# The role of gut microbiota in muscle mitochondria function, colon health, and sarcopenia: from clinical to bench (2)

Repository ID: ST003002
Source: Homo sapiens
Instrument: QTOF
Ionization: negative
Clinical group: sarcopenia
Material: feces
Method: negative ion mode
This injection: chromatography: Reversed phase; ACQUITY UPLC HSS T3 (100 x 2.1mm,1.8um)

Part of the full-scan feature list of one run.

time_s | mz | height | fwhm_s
244 | 328.931 | 3.1e3 | 4
244 | 128.051 | 2.4e3 | 3
244 | 186.056 | 1.7e3 | 3
245 | 204.067 | 1.3e5 | 3
245 | 158.061 | 9.3e3 | 3
245 | 116.051 | 1.9e3 | 4
245 | 409.139 | 1.8e3 | 2
245 | 125.874 | 1.7e3 | 5
245 | 130.066 | 1.6e3 | 4
245 | 249.051 | 1.5e3 | 4
246 | 335.160 | 2.3e3 | 8
246 | 193.050 | 1.6e3 | 3
246 | 245.139 | 1.5e3 | 3
247 | 101.061 | 4.4e4 | 3
250 | 327.087 | 1.1e4 | 3
250 | 319.082 | 9.8e3 | 4
250 | 291.127 | 6.7e3 | 3
250 | 143.865 | 1.6e3 | 19
252 | 347.113 | 7.1e3 | 3
252 | 410.108 | 1.8e3 | 3
252 | 335.154 | 1.7e3 | 2
252 | 231.123 | 1.6e3 | 3
253 | 301.144 | 1.5e3 | 3
254 | 345.100 | 2.4e3 | 4
256 | 101.061 | 5.4e4 | 3
256 | 289.905 | 1.6e3 | 3
257 | 315.123 | 9.0e3 | 3
257 | 165.041 | 3.3e3 | 4
258 | 273.043 | 1.5e3 | 3
259 | 635.307 | 2.0e3 | 4
260 | 165.072 | 1.5e4 | 3
260 | 121.082 | 1.4e4 | 3
260 | 295.155 | 7.5e3 | 3
262 | 351.192 | 4.0e3 | 9
263 | 475.232 | 2.2e3 | 3
263 | 335.161 | 1.5e3 | 3
264 | 235.000 | 2.1e4 | 3
264 | 278.990 | 1.3e4 | 3
264 | 174.997 | 3.6e3 | 3
264 | 150.002 | 1.6e3 | 3
265 | 187.098 | 3.8e4 | 3
265 | 245.139 | 8.0e3 | 3
265 | 125.097 | 3.2e3 | 3
266 | 295.155 | 3.0e4 | 3
266 | 331.155 | 1.8e4 | 4
266 | 394.150 | 1.3e4 | 4
266 | 367.131 | 5.9e3 | 4
266 | 358.150 | 3.2e3 | 3
266 | 376.140 | 2.0e3 | 4
267 | 337.176 | 9.0e3 | 3
267 | 261.161 | 8.5e3 | 3
267 | 305.150 | 4.2e3 | 3
267 | 329.102 | 2.9e3 | 4
267 | 373.153 | 2.2e3 | 3
267 | 487.236 | 4.6e3 | 3
267 | 414.187 | 2.2e3 | 5
267 | 285.113 | 2.0e3 | 3
267 | 387.168 | 1.8e3 | 8
269 | 235.139 | 4.4e3 | 3
270 | 609.327 | 1.4e3 | 5
271 | 199.805 | 2.5e3 | 38
271 | 144.045 | 1.9e3 | 3
271 | 373.153 | 1.7e3 | 3
272 | 261.161 | 6.7e3 | 3
272 | 337.176 | 5.9e3 | 3
272 | 305.150 | 4.0e3 | 3
272 | 341.117 | 2.5e3 | 3
272 | 221.843 | 2.6e3 | 37
272 | 343.212 | 2.1e3 | 21
274 | 389.124 | 1.6e3 | 3
275 | 293.139 | 1.2e4 | 4
275 | 356.134 | 2.0e3 | 4
276 | 321.181 | 6.2e3 | 5
276 | 195.811 | 4.2e3 | 38
276 | 159.102 | 3.4e3 | 24
276 | 329.103 | 3.2e3 | 3
276 | 271.191 | 2.5e3 | 3
277 | 91.056 | 1.1e5 | 3
277 | 317.150 | 6.2e3 | 3
277 | 197.808 | 4.8e3 | 38
277 | 457.233 | 2.6e3 | 3
277 | 135.046 | 2.6e3 | 3
277 | 293.079 | 2.2e3 | 3
277 | 384.176 | 1.9e3 | 6
277 | 357.158 | 2.9e3 | 6
279 | 349.176 | 4.7e3 | 6
279 | 386.160 | 5.6e3 | 5
280 | 219.845 | 4.1e3 | 17
280 | 257.819 | 2.7e3 | 36
281 | 255.822 | 2.7e3 | 17
281 | 449.155 | 1.6e3 | 5
281 | 389.124 | 6.2e3 | 3
283 | 283.118 | 2.3e3 | 4
284 | 243.124 | 1.2e4 | 2
284 | 593.334 | 1.6e5 | 4
284 | 656.329 | 1.8e4 | 3
284 | 199.098 | 6.3e3 | 3
284 | 691.300 | 4.1e3 | 4
284 | 591.317 | 3.8e3 | 4
284 | 629.309 | 2.7e3 | 5
284 | 155.108 | 2.6e3 | 4
285 | 317.150 | 3.8e3 | 3
287 | 623.343 | 7.6e3 | 5
288 | 417.157 | 3.4e3 | 3
288 | 913.505 | 2.0e3 | 3
288 | 319.166 | 1.2e5 | 3
288 | 382.162 | 1.9e4 | 3
288 | 61.989 | 7.5e3 | 4
288 | 355.142 | 3.5e3 | 3
288 | 417.134 | 2.1e3 | 3
289 | 259.182 | 1.5e3 | 4
290 | 331.118 | 3.0e3 | 3
290 | 394.113 | 1.4e3 | 3
290 | 389.124 | 1.7e3 | 3
291 | 376.103 | 3.8e3 | 4
292 | 313.108 | 1.9e3 | 5
294 | 428.203 | 1.7e3 | 7
295 | 193.087 | 2.2e3 | 3
295 | 349.176 | 1.7e3 | 5
297 | 257.166 | 2.7e3 | 3
298 | 623.343 | 2.8e3 | 5
298 | 289.192 | 2.1e3 | 3
298 | 401.184 | 1.8e3 | 3
298 | 333.181 | 1.5e3 | 3
298 | 385.168 | 4.3e3 | 3
299 | 413.199 | 1.8e3 | 3
300 | 538.227 | 1.7e3 | 3
301 | 227.035 | 7.8e4 | 3
301 | 387.876 | 6.4e3 | 4
301 | 160.842 | 5.1e3 | 138
301 | 226.027 | 3.5e3 | 4
301 | 391.870 | 1.6e3 | 4
302 | 162.839 | 4.2e3 | 155
302 | 272.020 | 2.1e3 | 5
302 | 201.113 | 5.4e3 | 3
305 | 193.087 | 1.8e5 | 3
305 | 387.180 | 5.2e3 | 2
305 | 353.928 | 3.5e3 | 4
305 | 238.073 | 2.0e3 | 3
305 | 215.069 | 1.8e3 | 3
305 | 175.076 | 1.8e3 | 3
305 | 317.951 | 1.5e3 | 4
306 | 565.321 | 2.3e3 | 4
308 | 376.103 | 2.0e3 | 5
308 | 313.108 | 1.7e3 | 5
308 | 359.170 | 1.4e3 | 5
309 | 305.080 | 2.5e4 | 3
312 | 213.092 | 1.6e3 | 3
314 | 219.845 | 5.2e3 | 46
314 | 221.843 | 3.2e3 | 46
315 | 171.102 | 1.8e3 | 46
316 | 323.186 | 1.4e3 | 3
317 | 315.160 | 5.1e3 | 3
317 | 385.184 | 1.5e3 | 3
318 | 378.155 | 5.2e3 | 3
318 | 351.136 | 2.2e3 | 3
319 | 373.186 | 2.1e3 | 4
319 | 127.077 | 1.7e3 | 3
319 | 393.194 | 6.5e3 | 3
319 | 115.077 | 1.8e3 | 3
321 | 149.061 | 2.7e5 | 3
321 | 657.347 | 1.7e3 | 3
322 | 231.063 | 1.9e3 | 4
322 | 378.155 | 6.0e3 | 3
322 | 351.136 | 2.3e3 | 3
323 | 315.160 | 6.8e3 | 3
323 | 173.118 | 5.5e3 | 27
325 | 257.819 | 3.9e3 | 45
325 | 343.212 | 1.4e3 | 6
328 | 251.128 | 1.6e3 | 3
331 | 387.201 | 4.2e3 | 4
331 | 537.178 | 1.9e3 | 4
332 | 174.997 | 1.7e3 | 3
333 | 385.168 | 2.6e3 | 4
336 | 279.159 | 2.7e3 | 3
337 | 215.129 | 4.2e3 | 3
338 | 376.139 | 2.7e3 | 3
338 | 313.144 | 1.6e3 | 3
338 | 369.173 | 5.3e3 | 4
339 | 345.227 | 5.9e3 | 2
339 | 413.199 | 3.3e3 | 4
339 | 430.225 | 1.5e3 | 3
340 | 403.269 | 3.8e3 | 6
341 | 409.189 | 2.5e3 | 14
342 | 255.822 | 3.6e3 | 45
342 | 625.339 | 3.1e3 | 4
345 | 241.086 | 8.0e3 | 3
345 | 204.100 | 2.5e4 | 3
347 | 227.129 | 3.0e3 | 4
347 | 199.805 | 3.6e3 | 159
348 | 242.176 | 4.7e3 | 3
350 | 197.808 | 7.2e3 | 177
350 | 485.220 | 4.5e3 | 4
351 | 297.113 | 7.9e4 | 3
351 | 360.109 | 7.1e4 | 4
351 | 333.090 | 3.0e4 | 3
351 | 407.279 | 6.8e3 | 3
351 | 411.105 | 5.9e3 | 4
351 | 457.953 | 4.8e3 | 3
351 | 421.977 | 2.2e3 | 4
351 | 443.256 | 1.7e3 | 3
352 | 61.989 | 8.5e3 | 5
352 | 195.811 | 6.4e3 | 195
352 | 301.071 | 2.9e3 | 3
353 | 461.253 | 1.8e3 | 3
353 | 329.233 | 1.7e4 | 4
354 | 392.228 | 2.2e3 | 6
354 | 365.209 | 1.6e3 | 6
355 | 459.238 | 3.7e3 | 3
355 | 522.233 | 2.1e3 | 3
357 | 609.328 | 4.5e3 | 4
357 | 517.243 | 2.0e4 | 3
357 | 580.238 | 9.5e3 | 2
357 | 553.220 | 2.0e3 | 3
359 | 301.201 | 4.8e3 | 3
360 | 257.082 | 1.5e3 | 4
361 | 257.819 | 3.6e3 | 22
361 | 185.118 | 1.9e3 | 49
363 | 229.144 | 1.3e4 | 3
363 | 187.134 | 5.3e3 | 31
365 | 459.238 | 6.8e4 | 3
365 | 522.233 | 2.0e4 | 3
365 | 495.214 | 5.0e3 | 3
365 | 487.236 | 4.4e3 | 4
365 | 622.075 | 1.7e3 | 3
365 | 620.078 | 1.5e3 | 3
367 | 257.082 | 7.9e3 | 3
369 | 209.949 | 2.5e3 | 20
369 | 221.843 | 2.9e3 | 22
370 | 161.036 | 8.2e3 | 4
370 | 229.144 | 1.8e3 | 4
371 | 255.822 | 3.4e3 | 22
374 | 459.239 | 1.5e5 | 3
374 | 522.234 | 1.0e5 | 3
374 | 919.482 | 1.0e4 | 2
374 | 584.102 | 2.5e3 | 3
374 | 557.204 | 2.2e3 | 3
374 | 544.215 | 2.1e3 | 3
374 | 624.074 | 1.7e3 | 4
375 | 495.214 | 8.4e3 | 3
375 | 620.079 | 6.4e3 | 3
375 | 573.230 | 4.0e3 | 4
377 | 457.222 | 1.9e3 | 4
384 | 367.157 | 8.4e3 | 4
385 | 209.949 | 2.7e3 | 39
387 | 375.184 | 7.1e3 | 5
390 | 469.226 | 4.9e4 | 4
394 | 299.165 | 4.6e3 | 3
394 | 362.160 | 3.8e3 | 3
394 | 335.141 | 2.0e3 | 3
395 | 143.108 | 1.6e3 | 36
396 | 401.159 | 1.7e3 | 3
396 | 397.205 | 5.4e3 | 4
400 | 469.226 | 2.1e4 | 4
401 | 239.060 | 7.8e3 | 3
401 | 223.028 | 6.3e3 | 3
401 | 497.347 | 3.4e3 | 3
401 | 473.302 | 1.9e3 | 3
402 | 467.210 | 1.9e3 | 4
402 | 407.279 | 2.4e3 | 3
403 | 201.149 | 5.7e3 | 29
406 | 199.134 | 1.8e3 | 54
407 | 501.248 | 2.1e3 | 3
408 | 399.147 | 5.5e3 | 4
408 | 265.181 | 4.3e3 | 3
408 | 325.201 | 1.6e3 | 3
409 | 469.226 | 2.3e4 | 4
411 | 227.129 | 3.1e3 | 3
412 | 551.303 | 1.8e3 | 10
412 | 520.326 | 1.6e3 | 3
412 | 225.926 | 1.5e3 | 42
413 | 531.298 | 1.6e3 | 5
414 | 335.186 | 1.4e3 | 3
417 | 471.243 | 6.4e5 | 6
417 | 493.223 | 4.7e3 | 8
417 | 556.218 | 3.4e3 | 7
417 | 965.470 | 1.8e3 | 4
417 | 943.488 | 1.7e3 | 4
420 | 389.268 | 2.2e3 | 4
421 | 163.076 | 3.8e3 | 3
423 | 553.319 | 1.0e4 | 5
424 | 451.305 | 1.4e3 | 3
425 | 391.284 | 2.2e3 | 4
427 | 157.123 | 1.6e3 | 37
429 | 537.325 | 2.3e3 | 10
430 | 293.175 | 1.8e3 | 4
433 | 391.284 | 1.5e4 | 3
433 | 427.260 | 4.0e3 | 3
433 | 389.269 | 6.4e4 | 3
433 | 779.544 | 5.5e3 | 2
433 | 425.245 | 1.7e3 | 3
434 | 427.215 | 8.7e3 | 5
436 | 359.189 | 2.4e4 | 6
438 | 215.165 | 6.3e3 | 21
439 | 209.949 | 3.5e3 | 10
439 | 217.003 | 3.1e3 | 30
441 | 243.899 | 2.6e3 | 11
442 | 213.149 | 1.4e3 | 28
443 | 315.253 | 1.7e3 | 3
444 | 219.978 | 2.1e3 | 136
444 | 465.320 | 1.9e3 | 4
446 | 359.189 | 1.8e4 | 4
447 | 391.285 | 1.4e5 | 4
447 | 783.577 | 5.2e4 | 3
447 | 427.262 | 4.4e4 | 3
447 | 454.280 | 8.1e3 | 3
447 | 476.262 | 3.3e3 | 4
447 | 449.243 | 1.7e3 | 4
448 | 395.188 | 1.7e3 | 5
453 | 391.285 | 1.5e5 | 4
453 | 783.577 | 7.5e4 | 3
453 | 427.262 | 6.7e4 | 3
453 | 476.262 | 3.2e3 | 4
453 | 491.209 | 2.0e3 | 2
453 | 805.556 | 1.7e3 | 3
453 | 552.125 | 2.6e3 | 4
454 | 61.989 | 9.3e3 | 5
455 | 437.240 | 6.9e3 | 3
455 | 410.220 | 1.5e3 | 3
455 | 374.244 | 1.5e3 | 2
456 | 239.129 | 1.6e3 | 3
458 | 424.246 | 1.9e4 | 3
459 | 425.246 | 1.4e4 | 3
459 | 389.270 | 1.4e5 | 4
459 | 779.546 | 1.2e5 | 3
459 | 489.194 | 7.9e3 | 2
459 | 474.246 | 3.1e3 | 4
459 | 801.526 | 2.2e3 | 3
459 | 115.921 | 1.9e3 | 4
460 | 449.290 | 5.8e3 | 5
460 | 146.966 | 1.5e3 | 75
462 | 157.123 | 3.4e3 | 3
464 | 473.217 | 3.2e3 | 3
465 | 436.335 | 2.1e3 | 3
468 | 387.253 | 2.7e4 | 3
468 | 423.229 | 2.2e3 | 3
468 | 447.310 | 1.9e3 | 4
468 | 438.261 | 2.3e3 | 5
470 | 313.238 | 5.0e3 | 4
471 | 408.251 | 1.8e3 | 3
472 | 171.139 | 2.4e3 | 22
472 | 389.269 | 9.4e3 | 3
472 | 425.245 | 1.9e3 | 3
472 | 452.264 | 1.6e3 | 3
474 | 229.181 | 4.1e3 | 30
474 | 209.949 | 2.9e3 | 27
477 | 227.165 | 1.5e3 | 34
478 | 453.231 | 5.7e3 | 5
480 | 451.304 | 1.8e3 | 3
481 | 391.284 | 2.1e3 | 4
481 | 450.261 | 2.0e3 | 3
483 | 438.262 | 3.1e4 | 6
484 | 243.899 | 2.9e3 | 39
485 | 281.154 | 4.5e3 | 3
489 | 315.253 | 9.3e3 | 3
489 | 351.230 | 1.9e3 | 3
489 | 378.248 | 1.8e3 | 3
489 | 523.238 | 1.6e3 | 5
489 | 438.262 | 7.6e4 | 3
489 | 877.529 | 3.1e3 | 3
489 | 538.186 | 2.4e3 | 4
489 | 241.217 | 2.0e3 | 3
491 | 523.308 | 4.4e3 | 6
493 | 209.948 | 2.5e3 | 4
493 | 243.196 | 2.0e3 | 17
494 | 455.247 | 3.3e4 | 5
494 | 185.154 | 1.6e3 | 17
496 | 476.266 | 3.2e3 | 5
497 | 427.262 | 1.2e5 | 5
498 | 783.578 | 5.1e5 | 3
498 | 391.285 | 1.8e5 | 5
498 | 491.210 | 1.1e5 | 4
498 | 454.280 | 3.3e4 | 4
498 | 805.558 | 9.4e3 | 3
498 | 489.214 | 2.6e3 | 2
498 | 515.303 | 2.9e3 | 5
499 | 434.266 | 3.3e3 | 3
500 | 61.989 | 1.8e4 | 8
500 | 781.560 | 1.5e4 | 2
500 | 115.921 | 3.0e3 | 8
500 | 161.914 | 1.7e3 | 8
501 | 436.337 | 1.6e5 | 3
501 | 536.261 | 4.1e4 | 2
501 | 425.245 | 1.1e4 | 3
501 | 489.194 | 6.0e3 | 2
501 | 499.332 | 6.1e4 | 3
501 | 873.679 | 2.2e4 | 2
501 | 874.683 | 2.1e4 | 2
501 | 389.269 | 1.5e4 | 3
501 | 452.264 | 6.3e3 | 4
501 | 378.249 | 6.2e3 | 3
501 | 472.312 | 3.0e3 | 3
501 | 550.328 | 1.7e3 | 3
502 | 315.253 | 1.7e4 | 3
502 | 351.230 | 5.1e3 | 3
502 | 521.313 | 1.9e3 | 4
503 | 195.811 | 3.5e3 | 55
503 | 160.842 | 2.0e3 | 39
504 | 197.808 | 3.8e3 | 56
504 | 162.839 | 1.6e3 | 53
